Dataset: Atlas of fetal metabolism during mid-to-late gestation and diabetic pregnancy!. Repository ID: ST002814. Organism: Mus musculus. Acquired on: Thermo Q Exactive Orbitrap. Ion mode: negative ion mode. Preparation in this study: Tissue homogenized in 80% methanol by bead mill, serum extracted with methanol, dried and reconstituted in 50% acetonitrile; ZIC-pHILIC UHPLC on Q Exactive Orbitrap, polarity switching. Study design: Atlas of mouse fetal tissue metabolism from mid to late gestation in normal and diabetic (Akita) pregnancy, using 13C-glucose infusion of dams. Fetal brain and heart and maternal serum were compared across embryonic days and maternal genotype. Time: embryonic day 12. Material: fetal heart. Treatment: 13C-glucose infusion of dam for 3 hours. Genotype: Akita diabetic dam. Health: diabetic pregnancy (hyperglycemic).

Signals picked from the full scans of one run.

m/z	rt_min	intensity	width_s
103.9973	20.18	1.1e4	201
371.9737	20.18	9.8e3	46
388.8652	20.18	9.7e3	28
350.8687	20.23	2.8e4	52
184.9887	20.23	2.1e4	49
416.8400	20.23	1.5e4	45
316.8776	20.23	1.2e4	49
370.8506	20.23	9.0e3	17
312.9131	20.41	1.4e4	80
189.9571	20.41	1.0e4	156
182.9556	20.47	6.4e4	115
162.9587	20.47	5.5e4	176
318.8562	20.47	1.0e4	87
294.9022	20.52	4.1e4	132
224.9143	20.52	2.8e4	149
228.9307	20.58	1.3e5	186
140.9765	20.58	1.0e5	196
166.0601	20.58	1.2e4	42
306.9204	20.58	1.1e4	160
356.8661	20.58	9.6e3	52
122.9659	20.64	2.3e5	193
294.9103	20.64	2.9e4	169
288.8857	20.64	1.8e4	156
394.8471	20.64	1.3e4	139
342.8710	20.64	9.1e3	142
188.9378	20.70	1.8e5	193
266.9281	20.70	5.0e4	163
264.9072	20.70	1.5e4	132
91.0294	20.70	1.1e4	66
206.9484	20.76	7.0e4	193
158.9424	20.76	3.7e4	176
400.8650	20.81	9.9e3	87
118.9499	20.87	2.6e4	176
136.9605	20.87	1.6e4	170
166.0601	20.87	1.1e4	17
274.9176	20.87	9.7e3	129
178.9740	20.93	3.4e4	163
260.9229	20.93	1.3e4	170
182.9792	20.99	1.9e4	73
352.8929	20.99	1.1e4	162
